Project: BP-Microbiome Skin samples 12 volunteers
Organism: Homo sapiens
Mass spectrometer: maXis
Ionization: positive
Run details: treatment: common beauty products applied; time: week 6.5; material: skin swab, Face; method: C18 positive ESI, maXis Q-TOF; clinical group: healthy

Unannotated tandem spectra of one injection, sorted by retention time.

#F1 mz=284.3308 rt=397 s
91.0528 13, 95.0857 12, 99.0804 14, 103.0804 12, 109.1007 17, 110.1048 11, 115.0806 11, 121.1008 18, 148.0486 12, 151.1438 9, 165.8457 14, 171.1354 13, 181.1604 10, 185.1853 13, 196.1393 11, 211.2073 14, 229.0959 12, 229.2130 14, 231.8392 9, 242.2665 10, 245.7319 12, 247.2385 12, 265.2507 21, 266.2570 14, 267.2234 10, 268.2936 11, 277.8362 9, 284.3321 100

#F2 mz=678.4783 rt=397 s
80.0181 41, 133.0851 43, 184.0697 41, 185.0771 38, 203.1868 42, 205.1154 33, 205.1610 37, 209.1121 37, 213.1706 41, 216.1180 53, 219.1416 37, 273.2264 49, 297.1954 32, 323.1577 37, 324.0481 34, 347.2741 35, 363.2422 37, 365.1369 49, 375.2445 32, 437.3402 42, 452.2148 35, 473.3567 32, 475.1924 36, 597.6826 32, 623.8524 35, 661.4478 49, 662.4330 33, 678.4766 100

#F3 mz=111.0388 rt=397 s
81.5206 46, 90.5300 54, 92.9519 56, 98.5122 100, 99.5300 64, 107.5190 53

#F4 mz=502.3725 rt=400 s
99.0456 36, 122.0674 42, 166.0936 38, 167.1076 37, 205.1410 33, 209.1178 35, 227.1621 35, 248.2092 33, 263.2411 36, 266.1682 40, 271.1535 48, 291.2264 42, 298.2415 34, 315.1774 34, 320.2159 38, 336.2563 32, 359.2050 58, 384.1770 36, 385.1833 36, 387.1753 38, 395.3187 32, 409.7322 33, 421.3379 35, 433.2505 32, 453.8351 35, 485.3480 100, 486.3601 57, 502.3674 55

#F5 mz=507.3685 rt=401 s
89.0602 100, 103.0742 34, 123.0864 31, 133.0859 63, 134.0914 41, 177.1088 72, 188.1075 46, 199.1273 35, 221.1381 38, 239.1820 33, 243.1397 33, 243.1614 36, 254.1353 33, 283.1832 35, 287.1814 39, 340.2122 37, 349.1918 37, 357.7919 47, 358.2658 33, 359.1619 35, 396.2441 32, 406.7570 33, 410.2434 56, 414.7541 43, 423.7652 33, 499.3621 57, 504.2548 34, 505.3174 55

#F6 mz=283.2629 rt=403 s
97.1006 78, 99.1168 63, 105.0739 100, 107.0866 85, 121.1061 64, 125.0940 62, 133.8797 45, 137.1287 60, 143.1148 82, 149.1317 67, 156.8669 62, 165.1603 46, 167.1539 85, 167.8692 54, 178.1733 55, 181.1202 56, 208.1329 65, 225.1144 86, 231.1992 77, 237.2246 53, 247.2081 73, 247.2456 60, 248.1999 60, 248.2500 60, 265.2083 40, 265.2532 56, 266.2201 55, 267.2006 78

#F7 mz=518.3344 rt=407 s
125.0595 63, 133.0877 63, 135.0879 42, 151.0974 55, 166.0891 57, 171.1043 55, 174.9798 62, 178.1151 42, 210.1196 100, 211.0283 46, 219.1211 54, 239.1540 46, 301.2154 59, 316.2940 46, 319.9887 56, 333.1290 49, 341.8720 57, 343.2296 43, 402.2624 54, 417.2288 54, 421.3451 94, 438.3739 81, 439.3842 72, 484.3322 49, 508.3394 42, 508.8323 45, 515.3871 62, 515.8746 46

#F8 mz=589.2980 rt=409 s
113.1376 10, 193.1109 10, 211.1265 7, 238.0522 8, 243.1120 10, 255.1793 7, 265.0981 9, 267.1748 12, 267.2105 10, 271.2650 9, 293.1721 7, 313.8943 8, 333.2306 9, 338.9047 7, 345.0919 8, 403.1439 7, 432.3163 9, 453.2894 10, 455.0306 11, 469.3483 10, 470.3428 7, 479.1573 8, 509.3487 10, 509.4079 8, 557.3491 7, 570.4108 8, 582.7788 12, 589.3015 100

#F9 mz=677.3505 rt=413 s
95.0876 18, 160.8659 30, 164.9177 20, 186.0981 23, 241.1508 17, 243.0965 17, 251.1621 20, 255.1411 17, 301.8504 24, 322.1899 22, 337.0980 20, 344.2135 23, 347.2148 18, 351.2513 100, 351.3015 18, 354.0529 20, 358.2886 17, 371.2311 18, 418.3199 19, 431.1843 17, 485.3825 19, 506.3465 19, 558.3912 23, 597.4667 17, 651.4096 21, 673.5334 18, 675.3506 17, 677.3454 94

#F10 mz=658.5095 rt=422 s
89.0597 15, 109.1080 12, 111.1273 13, 131.0884 12, 133.0883 23, 147.0056 13, 177.1121 17, 181.0936 12, 203.1529 11, 228.2363 11, 231.1376 13, 265.1704 16, 294.1533 11, 314.8743 19, 322.2436 11, 367.2738 12, 493.1216 11, 506.3735 12, 525.1677 13, 577.3733 11, 589.3431 13, 625.7807 13, 639.7372 11, 641.4789 32, 642.4836 17, 655.4871 24, 656.4427 12, 658.5165 100

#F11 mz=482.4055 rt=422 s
117.0940 34, 123.0799 32, 133.0875 29, 168.0677 28, 177.1110 32, 211.0889 32, 217.1949 29, 265.1575 34, 271.2716 34, 283.1750 28, 297.0825 32, 309.2590 36, 315.2227 35, 315.2950 38, 323.2543 29, 325.2087 29, 359.2527 30, 365.3220 29, 392.7423 32, 405.3583 38, 427.2225 31, 451.2939 37, 461.2686 28, 463.3587 38, 465.3790 100, 466.3763 46, 479.3401 42, 482.3995 82

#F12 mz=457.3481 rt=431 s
100.1230 14, 107.0846 17, 125.0996 17, 127.0706 16, 133.0991 13, 135.1203 15, 143.0818 19, 150.0705 21, 151.1489 17, 157.0141 14, 159.0809 18, 224.1881 13, 241.2190 14, 273.1841 12, 284.8454 19, 287.1483 13, 322.2118 14, 361.3319 20, 378.1696 16, 397.1933 17, 415.3009 14, 417.0001 12, 420.1643 12, 433.1024 13, 439.2636 20, 440.1182 16, 455.2558 15, 457.3456 100

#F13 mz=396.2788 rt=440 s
89.0720 21, 107.0709 100, 113.0953 34, 121.0374 46, 143.8794 24, 187.0296 26, 201.1518 13, 209.1266 32, 217.1539 31, 234.1424 16, 247.0739 20, 264.2584 20, 267.8967 10, 309.2695 19, 317.3054 27, 354.2754 34, 358.6916 16, 378.3263 26, 381.2995 5, 381.3499 17, 394.3079 23

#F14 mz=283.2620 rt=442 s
93.0740 39, 95.0837 27, 97.0986 55, 99.0812 30, 107.0839 25, 109.1049 34, 111.0748 28, 120.9148 24, 121.1043 45, 123.1195 40, 125.0949 26, 135.1185 68, 138.1362 33, 149.1317 20, 163.1567 38, 194.1924 8, 195.1160 21, 219.2123 33, 220.2169 27, 224.1044 25, 234.9033 8, 237.2246 24, 238.2191 45, 241.2155 34, 243.2327 24, 283.2588 100

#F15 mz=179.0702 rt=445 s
133.0652 44, 135.9627 41, 161.0587 100, 162.0583 48, 179.0723 94

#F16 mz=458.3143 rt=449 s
87.0424 14, 106.0728 13, 113.0573 11, 122.8507 12, 133.0831 12, 141.0865 14, 151.0980 34, 151.1198 16, 165.0991 13, 169.1932 10, 187.1057 11, 217.1891 11, 248.1782 10, 255.2420 15, 257.2221 11, 361.3326 100, 362.3313 40, 368.1353 10, 378.3521 15, 379.3433 11, 413.2168 13, 415.2195 10, 423.3194 12, 423.3852 13, 439.3424 11, 443.1843 21, 456.2740 10, 456.4736 13

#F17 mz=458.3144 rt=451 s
97.0635 23, 109.0727 19, 109.1059 17, 127.0728 20, 128.0855 20, 133.0878 17, 151.0779 18, 151.1008 25, 165.0251 18, 185.9085 22, 189.1042 17, 197.1291 20, 209.1238 18, 215.1228 17, 264.2261 23, 286.1048 19, 311.2601 25, 325.2113 16, 341.3246 18, 361.3274 100, 362.3321 52, 363.3262 18, 378.3629 19, 394.0120 20, 413.2614 20, 443.3499 35, 456.3379 23, 456.4073 23

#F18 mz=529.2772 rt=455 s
133.0829 13, 153.1176 10, 193.1233 15, 233.1548 17, 239.1494 10, 240.9379 10, 241.1076 15, 247.2364 10, 258.1188 10, 287.2086 12, 305.1266 12, 313.2677 16, 323.2650 19, 337.2599 13, 340.9426 11, 377.3270 19, 387.9623 10, 390.2288 18, 391.3528 14, 403.2716 13, 409.3284 14, 448.3257 16, 449.3799 33, 449.4103 19, 450.3883 13, 454.3185 12, 463.3030 14, 529.2733 100

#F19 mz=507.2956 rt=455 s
125.0982 14, 140.0635 12, 157.1005 14, 226.2135 10, 237.0809 11, 259.1066 10, 286.9224 14, 289.2133 11, 304.9669 11, 319.2849 12, 336.1801 10, 337.3219 10, 351.3389 9, 355.2960 9, 374.3287 11, 379.2893 10, 380.2965 13, 381.7925 11, 393.2782 9, 421.0609 12, 427.3373 100, 428.3441 19, 428.9047 12, 429.3572 12, 464.2321 12, 497.8697 12, 504.4008 23, 505.3256 15

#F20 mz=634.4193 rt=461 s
89.0616 14, 125.9749 13, 133.0869 15, 134.0916 16, 135.0810 16, 155.1810 16, 169.1907 15, 176.0965 17, 177.1057 17, 209.0174 15, 281.0832 14, 283.1668 17, 309.2835 21, 327.2375 13, 343.3143 16, 473.7896 18, 493.3557 15, 519.2937 19, 537.4320 70, 537.4780 15, 538.4451 38, 554.4620 100, 555.4645 80, 557.4618 23, 559.4186 19, 569.3668 15, 631.4226 19, 632.4182 13

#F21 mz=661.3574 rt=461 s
89.0597 2, 117.0894 2, 124.0805 2, 177.1083 2, 180.9946 2, 190.1198 3, 199.1269 3, 239.0867 6, 241.1880 3, 265.1056 4, 287.1717 3, 317.1749 2, 327.1835 2, 345.2250 2, 378.9507 2, 405.3223 2, 405.7587 2, 421.2690 2, 453.3191 3, 457.3320 2, 483.3833 2, 497.3668 2, 541.4081 15, 542.4061 4, 581.3937 2, 582.4637 2, 658.6347 2, 661.3581 100

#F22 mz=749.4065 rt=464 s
117.0939 16, 125.1283 13, 133.0829 19, 140.0681 21, 166.0865 16, 173.1490 14, 179.0953 15, 196.1282 17, 212.1328 14, 292.2264 13, 293.0563 15, 301.1910 17, 340.9571 17, 343.1520 16, 415.2476 15, 423.3154 14, 434.9986 13, 585.4258 17, 613.3063 13, 629.4518 16, 631.4738 20, 647.4701 13, 648.4752 15, 669.5151 14, 699.8183 15, 737.4711 20, 746.5034 17, 749.4068 100

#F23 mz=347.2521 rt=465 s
89.0606 31, 109.1037 23, 121.0636 26, 137.1310 26, 147.1116 25, 164.9254 35, 170.0553 10, 208.1244 17, 233.0758 24, 253.2534 31, 283.2703 23, 302.0196 26, 302.1716 35, 307.2624 31, 325.1978 24, 327.2840 27, 329.2073 18, 330.1494 20, 345.2802 20, 347.2558 100

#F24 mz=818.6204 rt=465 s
89.0627 7, 97.1050 8, 113.1320 8, 117.0940 6, 119.0532 6, 133.0863 24, 152.0054 7, 161.1187 9, 177.1096 16, 233.0699 6, 233.1154 6, 243.1958 6, 255.2651 6, 312.2966 7, 314.1762 8, 355.0750 6, 367.2814 7, 433.1931 6, 435.3141 6, 449.2776 7, 479.2749 6, 495.3535 6, 663.3112 5, 766.3010 6, 801.5862 7, 802.7473 6, 815.5270 9, 818.6218 100

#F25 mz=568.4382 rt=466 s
87.0427 92, 90.0653 39, 111.1147 35, 119.0554 31, 133.0852 45, 135.0902 39, 153.0955 32, 177.1079 39, 208.1360 44, 210.1196 31, 216.1269 34, 225.1176 35, 284.9928 30, 299.2589 51, 314.2820 39, 331.2088 32, 332.2189 37, 366.3067 32, 385.2341 41, 443.2722 36, 485.3871 35, 493.3292 33, 542.3997 36, 551.4094 34, 552.3434 36, 560.7993 38, 566.3951 36, 568.4415 100

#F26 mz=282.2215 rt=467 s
123.1153 6, 134.0986 11, 163.0723 7, 165.1248 5, 179.1421 7, 211.1440 7, 212.1334 7, 224.1435 5, 242.2514 10, 245.2277 8, 265.1351 6, 272.7867 5, 282.2223 100

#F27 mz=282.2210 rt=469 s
80.9473 32, 134.1009 34, 143.9367 23, 151.0902 15, 151.1513 41, 210.1284 24, 211.1700 30, 237.9420 24, 239.1548 38, 249.1156 27, 258.8797 43, 282.2219 100

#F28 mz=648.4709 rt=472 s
113.0677 21, 121.0985 24, 153.0979 22, 215.1313 22, 227.1234 22, 229.0778 26, 232.0874 24, 235.1989 21, 269.0886 29, 279.1897 22, 301.2115 21, 302.2096 33, 325.1404 22, 327.2551 24, 331.8781 23, 348.2379 21, 349.2011 33, 419.2351 26, 443.7365 26, 581.3779 20, 587.3994 20, 618.4171 21, 627.4993 26, 629.3958 24, 634.0726 20, 645.9698 29, 646.4240 24, 648.4709 100

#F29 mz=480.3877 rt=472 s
87.0497 56, 103.0389 100, 103.0723 47, 107.0865 47, 118.0855 51, 121.0832 50, 127.1690 45, 133.0920 61, 141.0675 62, 149.0602 72, 163.1466 47, 167.0280 47, 179.1325 53, 208.1301 44, 219.1327 47, 235.1471 51, 272.2644 44, 279.2429 47, 281.1629 55, 282.1576 47, 285.2645 50, 361.3316 44, 428.3529 50, 443.2990 50, 463.3622 97, 477.3427 77, 478.3540 94, 480.3856 79

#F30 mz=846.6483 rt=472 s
89.0625 10, 105.8476 11, 115.1136 12, 117.0896 9, 133.0828 10, 173.1511 21, 231.1870 10, 251.0486 9, 265.1735 9, 266.0223 9, 266.1552 12, 269.1734 10, 300.1086 9, 331.2066 13, 352.8232 13, 403.1756 9, 443.3471 11, 548.9609 10, 551.4284 11, 569.3259 9, 591.2892 10, 656.5084 9, 676.2910 11, 800.5009 10, 831.5030 12, 842.5941 10, 844.5363 13, 846.6522 100

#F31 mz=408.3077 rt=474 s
81.0181 100, 94.0245 33, 95.0818 44, 98.9092 32, 149.0663 45, 159.0758 33, 164.1070 32, 165.1093 31, 178.1230 39, 191.1380 35, 194.1151 32, 196.1227 38, 209.1151 49, 221.1743 74, 227.2193 50, 236.1605 69, 248.1635 48, 250.1788 72, 251.1812 79, 265.0992 44, 266.1814 31, 283.2607 60, 285.2614 29, 294.1601 29, 317.2705 33, 351.2197 35, 362.2999 42, 393.9922 47

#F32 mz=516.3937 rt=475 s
133.0806 4, 141.0888 5, 186.1171 5, 218.1099 4, 218.1451 4, 219.0945 4, 227.1281 5, 233.1608 4, 234.1089 4, 254.8173 4, 275.2577 5, 313.2782 5, 340.2821 5, 377.2909 4, 385.9561 7, 411.7591 5, 453.3147 4, 456.3120 4, 480.3328 4, 481.3703 4, 497.4394 5, 512.3315 4, 513.3084 4, 514.3989 4, 514.4756 6, 514.5974 7, 514.7281 4, 516.3935 100

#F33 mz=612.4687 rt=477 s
89.0588 20, 111.1189 21, 131.0724 25, 162.9122 23, 163.1051 20, 176.1334 25, 193.1635 33, 216.9255 21, 224.9595 22, 249.1343 22, 266.2657 24, 271.1734 22, 273.0952 21, 283.2534 26, 313.1974 20, 324.1020 21, 327.2289 25, 328.2307 22, 331.1798 21, 333.1544 22, 339.2965 23, 345.2656 24, 370.3432 21, 428.1476 22, 469.2829 21, 514.1602 27, 568.3284 25, 612.4703 100

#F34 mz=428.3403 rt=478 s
81.0707 14, 93.0708 13, 107.0969 11, 111.1147 11, 121.0986 11, 122.1026 13, 131.0906 8, 150.0947 11, 164.9229 14, 169.0484 13, 177.1268 13, 180.1798 14, 203.1755 12, 237.2033 14, 247.2082 15, 292.8795 11, 324.3417 14, 340.1318 14, 361.7513 12, 373.2486 15, 375.3486 13, 378.9544 15, 391.0735 18, 391.2859 11, 411.4042 12, 419.3859 8, 423.4546 11, 428.3456 100

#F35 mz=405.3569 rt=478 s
99.1149 44, 133.0874 46, 157.1036 49, 177.1109 34, 180.9946 44, 195.1196 35, 196.1199 48, 222.1832 31, 255.2301 28, 324.0124 37, 327.2194 27, 340.2308 28, 357.2284 50, 361.1429 32, 371.2465 42, 403.2795 100

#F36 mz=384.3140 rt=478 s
80.9455 18, 97.0673 16, 103.0521 20, 107.0845 23, 123.0843 15, 141.0888 66, 145.1028 30, 172.9843 18, 178.9836 16, 179.9984 17, 184.8879 19, 205.0159 18, 222.0321 22, 266.7265 15, 267.2722 15, 295.9836 19, 300.7152 16, 316.1136 21, 322.1579 18, 327.2337 15, 339.2122 15, 339.3403 17, 341.1664 15, 360.1906 21, 368.0017 22, 382.3165 15, 382.4375 15, 384.3137 100

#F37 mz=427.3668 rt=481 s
95.0886 43, 98.1003 40, 107.0887 80, 108.0908 44, 109.1018 33, 110.0974 34, 120.0880 34, 124.0789 29, 153.1032 88, 154.1053 36, 161.1284 72, 163.1535 29, 175.1473 41, 176.1494 31, 182.1278 36, 189.1638 34, 217.1963 59, 247.2021 32, 317.2884 31, 317.3415 35, 325.2806 32, 330.2906 38, 351.2310 31, 366.2384 37, 384.3672 32, 394.3554 44, 425.3315 29, 427.3650 100

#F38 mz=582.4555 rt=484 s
87.0440 40, 88.0449 18, 111.1189 23, 139.1077 22, 183.0652 23, 184.8907 23, 224.1404 18, 228.7562 22, 235.2084 21, 262.2715 18, 263.2318 19, 286.2764 19, 312.2940 24, 315.2314 38, 331.2668 21, 339.2966 20, 359.0532 18, 369.2042 26, 381.2957 33, 394.2883 20, 394.9359 23, 411.2271 19, 425.3388 18, 562.3953 18, 565.5359 23, 568.4949 38, 580.3820 21, 582.4605 100

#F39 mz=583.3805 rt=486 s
99.0457 12, 146.1031 13, 163.1306 16, 170.9614 8, 173.0889 10, 189.1644 8, 197.2240 11, 218.1100 10, 220.1017 8, 223.0940 7, 300.7981 8, 312.2483 10, 333.1726 16, 345.2915 9, 385.7415 7, 395.2757 11, 437.3863 8, 437.8354 10, 465.3551 10, 523.1197 9, 545.4644 13, 545.7012 9, 565.1010 8, 568.5038 8, 575.7648 11, 580.9041 10, 581.4270 10, 583.3852 100

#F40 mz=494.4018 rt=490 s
87.0628 67, 101.0700 41, 107.0846 44, 125.0951 38, 133.0860 52, 138.1410 41, 141.0676 55, 143.1111 43, 145.0980 48, 147.1189 46, 149.0615 38, 163.1102 65, 167.1052 62, 193.1552 49, 201.1067 57, 221.1119 54, 239.1454 38, 242.8456 51, 249.1374 50, 300.1674 73, 309.1821 50, 438.8259 52, 477.3844 46, 477.4791 40, 491.3367 38, 491.8820 55, 492.3230 41, 494.4040 100

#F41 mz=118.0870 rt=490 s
86.8570 26, 114.9591 17, 118.0865 100

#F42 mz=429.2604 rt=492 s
145.0957 4, 179.1753 5, 191.1711 8, 226.9587 4, 227.1804 6, 239.2408 7, 262.9287 9, 296.8599 5, 299.2005 2, 300.8153 5, 303.1645 6, 306.9038 9, 309.2626 3, 310.2807 5, 311.0726 4, 332.0741 4, 353.3952 3, 368.3299 5, 375.0484 4, 386.2259 7, 413.3098 5, 427.3039 11, 427.3358 9, 429.2620 100

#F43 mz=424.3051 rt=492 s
103.0764 51, 105.0332 29, 137.1311 31, 149.0565 85, 149.0858 38, 150.0641 29, 218.9270 25, 227.1774 31, 241.2192 100, 242.2218 37, 242.2512 21, 243.9342 11, 254.2530 22, 310.8868 27, 320.8570 23, 327.7448 12, 335.7976 28, 365.1967 22, 367.2053 22, 379.3284 31, 384.7271 21, 385.2498 18, 401.2902 22, 405.9269 18, 408.2854 32, 408.4261 10, 409.1616 24, 424.3103 31

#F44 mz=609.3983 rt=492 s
117.0897 18, 121.0659 24, 133.0814 24, 177.1102 28, 180.1852 23, 187.1482 20, 191.1216 20, 238.0952 28, 239.1578 24, 288.8721 21, 289.1019 23, 298.1698 24, 336.9242 25, 345.2361 23, 367.2777 20, 393.2941 20, 429.2508 22, 449.1765 24, 487.4128 21, 529.3994 19, 539.0945 31, 562.9434 27, 564.1705 19, 592.5086 20, 596.8474 23, 606.4288 20, 607.4154 22, 609.3954 100

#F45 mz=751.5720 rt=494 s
101.0981 57, 115.1095 79, 116.1195 59, 147.1190 67, 157.1222 89, 164.9180 67, 174.1552 87, 201.1086 57, 218.9242 84, 233.1733 59, 243.1650 66, 269.7174 71, 269.8658 95, 272.6948 87, 281.1801 65, 307.2559 61, 352.8089 57, 366.7828 65, 374.2522 76, 483.3313 72, 538.4305 67, 579.4106 61, 712.9966 57, 727.9478 67, 743.5474 66, 748.5248 71, 749.4860 100, 749.5457 64

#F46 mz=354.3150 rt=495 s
75.0287 38, 90.9770 42, 95.0180 28, 97.0694 44, 113.0975 39, 114.0827 30, 127.1468 50, 131.0907 41, 158.9581 32, 163.1129 46, 192.1785 29, 209.1900 46, 216.9256 24, 308.1415 30, 314.0883 41, 331.3099 100, 338.3380 41, 354.3166 55

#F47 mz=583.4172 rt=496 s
99.1170 84, 109.1039 62, 110.1070 67, 125.1307 96, 130.0866 68, 133.0853 78, 134.0917 95, 140.0660 78, 142.0895 75, 157.0863 78, 175.1298 62, 177.1084 61, 198.8634 65, 225.1505 76, 253.1575 57, 265.1350 72, 295.2319 62, 315.2838 67, 344.8744 72, 353.2794 75, 355.3075 65, 400.7728 65, 407.0213 58, 471.2145 84, 537.4449 100, 552.3858 71, 581.3951 95, 581.4363 54

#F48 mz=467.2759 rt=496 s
80.9527 18, 82.9882 30, 129.0547 17, 133.0999 24, 159.1134 16, 175.1481 25, 184.2155 25, 185.1313 18, 197.1514 20, 201.1546 19, 212.9589 22, 217.0251 19, 219.2124 16, 221.1445 20, 225.8430 19, 255.1667 16, 294.8937 17, 305.1580 22, 311.2479 18, 316.1561 17, 328.8109 18, 356.2110 21, 421.3670 23, 430.1120 20, 451.3447 20, 465.3465 22, 465.3765 18, 467.2782 100

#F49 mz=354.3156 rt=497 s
77.0062 42, 95.0877 40, 117.0725 43, 123.1196 30, 147.0008 22, 155.1464 33, 173.1360 33, 177.1348 62, 177.8764 5, 184.8853 42, 216.9284 36, 276.0565 29, 280.1042 34, 296.8188 32, 307.2646 41, 310.8412 30, 313.2924 34, 330.1243 53, 331.3069 70, 331.8169 13, 332.2969 45, 349.3112 100

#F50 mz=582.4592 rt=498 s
112.0786 20, 112.1291 24, 133.0888 34, 141.1643 23, 167.1000 19, 177.1135 35, 197.2266 25, 203.1245 28, 209.1323 29, 247.1925 24, 249.1969 19, 252.1997 27, 254.8840 20, 257.2443 22, 272.0447 24, 296.1990 23, 299.2896 21, 327.1941 23, 333.2631 26, 395.2201 20, 402.7408 21, 416.0542 20, 512.8716 19, 537.4391 34, 539.2372 25, 565.4882 30, 580.3868 20, 582.4615 100

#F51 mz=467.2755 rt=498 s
112.1228 60, 140.0752 51, 147.1092 45, 149.0590 64, 181.9452 42, 184.8879 37, 202.1199 39, 212.0981 35, 244.8353 40, 247.0144 46, 267.1537 41, 295.7954 45, 332.8205 52, 339.8128 40, 358.8345 41, 359.8255 42, 372.7993 41, 378.1305 55, 422.8452 46, 428.2173 61, 434.3065 35, 435.3429 35, 448.3929 38, 464.3561 60, 464.3904 46, 465.1661 37, 465.3644 66, 467.2731 100
